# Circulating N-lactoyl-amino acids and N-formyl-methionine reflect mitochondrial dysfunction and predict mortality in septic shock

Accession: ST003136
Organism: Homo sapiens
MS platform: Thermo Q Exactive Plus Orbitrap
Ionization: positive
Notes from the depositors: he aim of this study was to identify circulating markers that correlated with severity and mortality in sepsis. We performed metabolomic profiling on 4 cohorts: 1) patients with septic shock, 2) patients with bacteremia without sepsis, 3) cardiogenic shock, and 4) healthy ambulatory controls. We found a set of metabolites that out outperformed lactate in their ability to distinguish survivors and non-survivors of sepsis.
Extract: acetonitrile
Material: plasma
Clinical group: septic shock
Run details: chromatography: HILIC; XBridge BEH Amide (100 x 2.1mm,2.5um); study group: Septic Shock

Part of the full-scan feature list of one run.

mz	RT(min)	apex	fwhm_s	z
226.099	1.48	1.0e6	6	-
816.590	1.48	7.5e5	5	1
848.652	1.48	7.0e5	8	1
92.731	1.48	6.1e5	5	-
209.073	1.48	5.5e5	7	-
500.115	1.48	5.1e5	6	-
483.089	1.48	4.8e5	6	-
228.096	1.48	4.7e5	6	-
764.558	1.48	4.6e5	6	1
846.636	1.48	4.5e5	6	1
87.173	1.48	4.3e5	6	-
92.843	1.48	2.9e5	5	-
774.543	1.48	2.7e5	5	-
859.602	1.48	1.7e5	7	-
258.089	1.48	1.7e5	6	-
237.160	1.48	1.4e5	5	-
384.020	1.48	1.2e5	6	-
822.635	1.50	1.8e6	8	1
90.176	1.50	1.8e6	5	-
89.728	1.50	1.7e6	5	-
804.554	1.50	1.3e6	5	1
89.952	1.50	1.1e6	6	-
87.398	1.50	1.1e6	3	-
80.049	1.50	9.7e5	21	-
88.288	1.50	8.5e5	7	-
86.726	1.50	8.2e5	6	-
85.173	1.50	7.3e5	5	-
820.583	1.50	7.1e5	5	1
85.397	1.50	5.3e5	6	-
88.399	1.50	4.4e5	5	-
795.574	1.50	4.3e5	5	-
776.558	1.50	4.3e5	7	-
378.111	1.50	3.8e5	6	-
363.216	1.50	3.5e5	6	-
850.666	1.50	3.3e5	10	1
90.288	1.50	3.3e5	6	-
325.249	1.50	3.2e5	7	-
876.682	1.50	2.8e5	8	1
88.512	1.50	1.3e5	5	-
84.282	1.52	1.5e6	5	-
87.286	1.52	9.8e5	7	-
84.619	1.52	9.6e5	3	-
87.509	1.52	7.9e5	6	-
98.984	1.52	7.6e5	5	-
792.553	1.52	7.5e5	7	1
125.000	1.52	7.5e5	15	-
750.543	1.52	7.2e5	7	1
748.527	1.52	5.7e5	7	1
778.537	1.52	4.6e5	5	-
195.639	1.52	4.5e5	5	-
294.116	1.52	4.3e5	6	-
184.068	1.52	3.9e5	12	-
724.526	1.52	3.2e5	5	-
778.574	1.52	3.2e5	7	1
401.047	1.52	1.6e5	7	-
88.507	1.52	1.5e5	6	-
768.553	1.54	1.7e6	9	1
86.949	1.54	1.6e6	7	-
764.522	1.54	1.6e6	6	1
373.158	1.54	1.5e6	7	1
759.602	1.54	1.0e6	5	-
754.538	1.54	9.1e5	7	1
766.537	1.54	7.0e5	7	1
772.619	1.54	6.1e5	9	1
752.557	1.54	3.5e5	10	1
351.137	1.54	2.5e5	7	-
488.252	1.54	2.2e5	6	-
189.890	1.54	1.6e5	7	-
754.570	1.54	1.6e5	7	-
744.553	1.56	1.7e6	8	1
730.539	1.56	1.4e6	7	1
740.523	1.56	7.9e5	7	1
135.102	1.56	4.1e5	7	-
189.639	1.56	4.1e5	8	2
728.556	1.56	3.6e5	8	-
431.315	1.56	3.4e5	6	-
742.536	1.56	3.3e5	6	1
81.393	1.56	2.8e5	6	-
744.589	1.58	1.7e6	9	1
746.568	1.58	1.3e6	7	1
161.096	1.58	1.3e6	6	-
746.604	1.58	1.2e6	10	1
706.538	1.58	7.5e5	6	1
716.522	1.58	6.8e5	5	1
718.573	1.58	5.9e5	8	1
98.984	1.58	5.2e5	12	-
84.731	1.58	4.0e5	9	-
815.629	1.58	3.4e5	9	-
720.587	1.58	2.8e5	6	-
211.144	1.58	2.7e5	9	-
130.065	1.58	1.5e5	9	-
87.734	1.58	1.4e5	11	-
254.094	1.60	1.1e6	5	-
798.563	1.60	8.7e5	5	1
329.232	1.60	6.4e5	5	-
298.347	1.60	6.2e5	3	-
256.091	1.60	4.3e5	5	-
718.537	1.60	3.4e5	8	1
87.622	1.60	3.2e5	9	-
205.041	1.60	2.8e5	6	-
